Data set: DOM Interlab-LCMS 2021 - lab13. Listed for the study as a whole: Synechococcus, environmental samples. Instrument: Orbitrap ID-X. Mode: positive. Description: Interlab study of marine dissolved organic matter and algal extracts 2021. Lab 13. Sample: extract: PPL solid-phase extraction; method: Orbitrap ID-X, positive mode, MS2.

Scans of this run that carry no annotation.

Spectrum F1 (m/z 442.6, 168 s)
main peaks (15-100%): 284.4	286.4	442.5 | other peaks (0-15%): 173.5	285.4	287.4	314.5	407.5	407.5	425.5

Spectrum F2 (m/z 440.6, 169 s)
main peaks (15-100%): 283.4	285.4	313.5 | other peaks (0-15%): 223.3	226.3	253.4	258.4	297.4	299.4	314.5

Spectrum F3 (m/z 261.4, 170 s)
main peaks (15-100%): 84.1	86.2	132.2	198.3	261.4 | other peaks (0-15%): 130.2	243.4	244.4	261.4	261.4

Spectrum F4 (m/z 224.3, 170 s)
main peaks (15-100%): 93.2	114.1	132.1	142.1	160.1	165.2	224.4	224.4 | other peaks (0-15%): 98.1	121.2

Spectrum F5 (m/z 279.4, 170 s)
main peaks (15-100%): 149.2	219.3	279.4	279.4 | other peaks (0-15%): 163.2	201.2	229.3	247.4	261.4	279.4

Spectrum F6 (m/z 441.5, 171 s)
main peaks (15-100%): 283.4	285.4	441.5 | other peaks (0-15%): 226.3	258.4	284.4	286.4	299.4	313.5	314.5

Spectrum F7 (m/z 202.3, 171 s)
main peaks (15-100%): 79.1	85.1	93.2	107.2	121.2	149.2	167.2	185.3	202.3 | other peaks (0-15%): 55.1

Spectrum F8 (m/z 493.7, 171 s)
main peaks (15-100%): 126.2	138.2	144.2	168.2	186.3	204.3 | other peaks (0-15%): 139.2	169.2	205.3	290.4

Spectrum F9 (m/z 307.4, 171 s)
main peaks (15-100%): 289.4	307.4	307.5	307.5 | other peaks (0-15%): 137.2	173.5	245.4	271.4	275.4	290.4

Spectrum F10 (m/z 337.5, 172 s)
main peaks (15-100%): 319.4	337.5	337.5	337.6 | other peaks (0-15%): 173.5	232.3	277.4	305.4	320.4	337.4

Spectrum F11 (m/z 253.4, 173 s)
main peaks (15-100%): 87.1	89.1	103.1	121.2	131.2	133.2	207.3	253.4	253.4 | other peaks (0-15%): 59.1

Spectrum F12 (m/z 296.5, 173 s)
main peaks (15-100%): 296.4	296.5 | other peaks (0-15%): 81.2	85.1	110.2	127.2	173.5	278.5	279.4	296.4

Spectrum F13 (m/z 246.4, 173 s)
main peaks (15-100%): 110.2	125.2	142.2	152.2	184.3	246.4 | other peaks (0-15%): 84.1	126.2	188.3	246.4

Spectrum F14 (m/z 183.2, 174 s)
main peaks (15-100%): 73.0	114.1	132.1	160.1 | other peaks (0-15%): 57.0	91.0	119.1	123.2	142.1	155.1

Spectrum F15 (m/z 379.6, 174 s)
main peaks (15-100%): 232.3	250.3	379.5	379.6 | other peaks (0-15%): 71.2	105.1	173.5	233.3	251.3	361.5

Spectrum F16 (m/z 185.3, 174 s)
main peaks (15-100%): 55.1	79.1	85.0	85.1	93.2	97.2	107.2	121.2	125.2	149.2

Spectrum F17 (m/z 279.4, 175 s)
main peaks (15-100%): 149.2	219.3	279.4	279.4 | other peaks (0-15%): 163.2	201.2	229.3	247.4	261.4	279.4

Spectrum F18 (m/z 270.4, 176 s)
main peaks (15-100%): 87.1	89.1	103.1	131.2	133.2	207.3	235.4	253.4	270.4	270.4

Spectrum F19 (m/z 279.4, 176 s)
main peaks (15-100%): 149.2	219.3	261.4	279.4	279.4 | other peaks (0-15%): 163.2	201.2	217.3	247.4	279.4

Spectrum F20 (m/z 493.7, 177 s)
main peaks (15-100%): 126.2	138.2	144.2	168.2	186.3	204.3 | other peaks (0-15%): 139.2	187.3	205.3	290.4

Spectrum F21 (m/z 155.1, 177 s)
main peaks (15-100%): 73.0	73.1	91.0	95.1	114.1	114.2	132.1	155.2	155.3 | other peaks (0-15%): 81.2

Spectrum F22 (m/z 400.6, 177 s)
main peaks (15-100%): 83.1	85.1	111.2	113.1	155.2	169.2	173.2	173.5	365.5	383.5

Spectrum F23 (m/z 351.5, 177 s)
main peaks (15-100%): 173.5	319.4	333.5	351.5	351.5 | other peaks (0-15%): 160.3	277.4	301.4	315.4	351.5

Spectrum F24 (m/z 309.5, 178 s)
main peaks (15-100%): 59.1	291.4	309.4	309.5	309.5 | other peaks (0-15%): 97.1	127.2	268.4	292.4	309.5

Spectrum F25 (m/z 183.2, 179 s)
main peaks (15-100%): 73.0	114.1	132.1	160.1 | other peaks (0-15%): 57.0	91.0	119.1	123.2	142.1	155.1

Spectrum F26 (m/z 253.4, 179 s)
main peaks (15-100%): 59.1	87.1	89.1	103.1	121.2	131.2	133.2	207.3	253.4	253.4

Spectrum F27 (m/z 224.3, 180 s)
main peaks (15-100%): 93.2	114.1	132.1	142.1	160.1	165.2	224.4	224.4 | other peaks (0-15%): 79.1	121.2

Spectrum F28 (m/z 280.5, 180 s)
main peaks (15-100%): 280.4	280.5 | other peaks (0-15%): 138.3	164.3	206.3	262.4	263.4	280.4	280.4	280.4

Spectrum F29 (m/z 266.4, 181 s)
main peaks (15-100%): 266.4	266.4 | other peaks (0-15%): 181.2	206.3	207.3	235.3	248.3	248.4	266.4	266.5

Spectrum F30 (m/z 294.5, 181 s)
main peaks (15-100%): 120.2	294.4	294.5	294.5 | other peaks (0-15%): 58.1	249.4	276.4	276.4	277.4	294.4

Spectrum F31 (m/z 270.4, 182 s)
main peaks (15-100%): 89.1	103.1	121.2	133.2	196.3	207.3	253.4	270.4	270.4	270.5

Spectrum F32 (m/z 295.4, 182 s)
main peaks (15-100%): 120.2	249.4	277.4	295.4	295.5	295.5 | other peaks (0-15%): 173.5	235.3	263.4	278.4

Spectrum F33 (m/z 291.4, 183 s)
main peaks (15-100%): 120.2	205.3	233.4	243.3	247.4	248.4	257.4	261.4	275.4	275.4

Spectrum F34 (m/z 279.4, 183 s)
main peaks (15-100%): 149.2	219.3	261.4	279.4	279.4 | other peaks (0-15%): 217.3	218.3	220.3	247.4	279.4

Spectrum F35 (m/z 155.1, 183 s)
main peaks (15-100%): 73.0	73.1	91.0	114.1	155.3 | other peaks (0-15%): 55.1	83.2	114.2	132.1	155.2

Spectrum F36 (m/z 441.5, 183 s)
main peaks (15-100%): 283.4	285.4	441.5 | other peaks (0-15%): 223.3	258.4	284.4	286.4	299.4	313.4	314.5

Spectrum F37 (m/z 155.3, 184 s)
main peaks (15-100%): 73.1	114.1	155.3 | other peaks (0-15%): 55.1	73.0	83.2	91.0	114.2	132.1	155.2

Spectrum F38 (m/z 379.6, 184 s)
main peaks (15-100%): 232.3	250.3	251.3	379.5 | other peaks (0-15%): 71.2	105.1	204.3	233.3	379.5	379.6

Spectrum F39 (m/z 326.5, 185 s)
main peaks (15-100%): 99.1	326.5	326.5 | other peaks (0-15%): 75.1	127.2	155.2	233.3	245.3	259.3	326.6

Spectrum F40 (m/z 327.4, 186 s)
main peaks (15-100%): 99.1	161.3	233.3	309.5	327.4	327.5	327.5 | other peaks (0-15%): 128.2	310.4	327.4

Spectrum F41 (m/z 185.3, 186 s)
main peaks (15-100%): 55.1	79.1	85.0	85.1	93.2	107.2	121.2	125.2	149.2	185.3

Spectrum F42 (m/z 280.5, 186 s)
main peaks (15-100%): 280.4	280.5 | other peaks (0-15%): 138.3	196.3	220.3	263.4	280.4	280.4	280.4	280.5

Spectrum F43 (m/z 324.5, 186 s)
main peaks (15-100%): 93.1	127.2	139.2	155.2	173.5	245.3	259.3	293.4	307.4	308.4

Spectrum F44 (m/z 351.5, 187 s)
main peaks (15-100%): 173.5	290.4	308.4	312.4	318.4	321.4	335.5	335.5	336.4	336.5

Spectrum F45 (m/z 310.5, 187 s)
main peaks (15-100%): 161.3	310.5	310.5 | other peaks (0-15%): 97.1	127.2	135.2	209.3	265.4	293.4	310.4

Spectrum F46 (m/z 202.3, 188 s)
main peaks (15-100%): 85.1	107.2	121.2	149.2	185.3 | other peaks (0-15%): 79.1	93.2	139.2	167.2	202.3

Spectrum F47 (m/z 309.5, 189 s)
main peaks (15-100%): 59.1	291.4	309.5	309.5 | other peaks (0-15%): 173.5	249.4	277.4	291.4	292.4	309.4

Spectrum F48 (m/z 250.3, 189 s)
main peaks (15-100%): 105.1	204.3	232.3	250.4	250.4	250.4 | other peaks (0-15%): 152.2	177.2	203.3	232.4

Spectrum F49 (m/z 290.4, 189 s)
main peaks (15-100%): 126.2	138.2	144.2	168.2 | other peaks (0-15%): 84.1	96.1	98.2	186.3	290.4	290.5

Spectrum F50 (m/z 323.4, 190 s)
main peaks (15-100%): 287.4	305.4	323.4	323.5 | other peaks (0-15%): 173.5	255.3	273.4	291.4	305.5	323.5

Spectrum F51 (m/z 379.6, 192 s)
main peaks (15-100%): 232.3	250.3	251.3	379.5	379.6 | other peaks (0-15%): 71.2	105.1	114.2	233.3	379.6

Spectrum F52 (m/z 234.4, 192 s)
main peaks (15-100%): 110.2	174.3	234.4 | other peaks (0-15%): 116.2	128.2	152.2	202.3	202.3	234.3	234.4

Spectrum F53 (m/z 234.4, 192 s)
main peaks (15-100%): 110.2	234.4 | other peaks (0-15%): 74.1	128.2	152.2	174.3	202.3	202.3	234.3	234.4

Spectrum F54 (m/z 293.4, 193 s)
main peaks (15-100%): 275.4	293.4	293.4	293.5 | other peaks (0-15%): 173.5	231.4	257.4	275.4	276.4	276.4

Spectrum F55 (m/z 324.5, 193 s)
main peaks (15-100%): 115.2	307.4	324.4	324.5	324.5	324.5 | other peaks (0-15%): 288.4	293.4	306.4	324.4

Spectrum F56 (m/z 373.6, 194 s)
main peaks (15-100%): 285.4	373.6 | other peaks (0-15%): 244.3	286.4	339.4	357.5	358.5	373.5	373.5	373.5

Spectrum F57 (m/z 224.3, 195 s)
main peaks (15-100%): 93.2	114.1	121.2	132.1	142.1	160.1	165.2	224.4	224.4 | other peaks (0-15%): 79.1

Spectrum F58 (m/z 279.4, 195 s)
main peaks (15-100%): 149.2	219.3	279.4	279.4 | other peaks (0-15%): 201.2	202.3	247.4	261.4	262.4	279.4

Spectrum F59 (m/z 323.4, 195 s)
main peaks (15-100%): 287.4	305.4	323.4	323.5 | other peaks (0-15%): 173.5	255.3	263.4	273.4	291.4	323.5

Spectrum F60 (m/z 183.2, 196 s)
main peaks (15-100%): 73.0	114.1	132.1	160.1 | other peaks (0-15%): 57.0	91.0	119.1	123.2	142.1	155.1
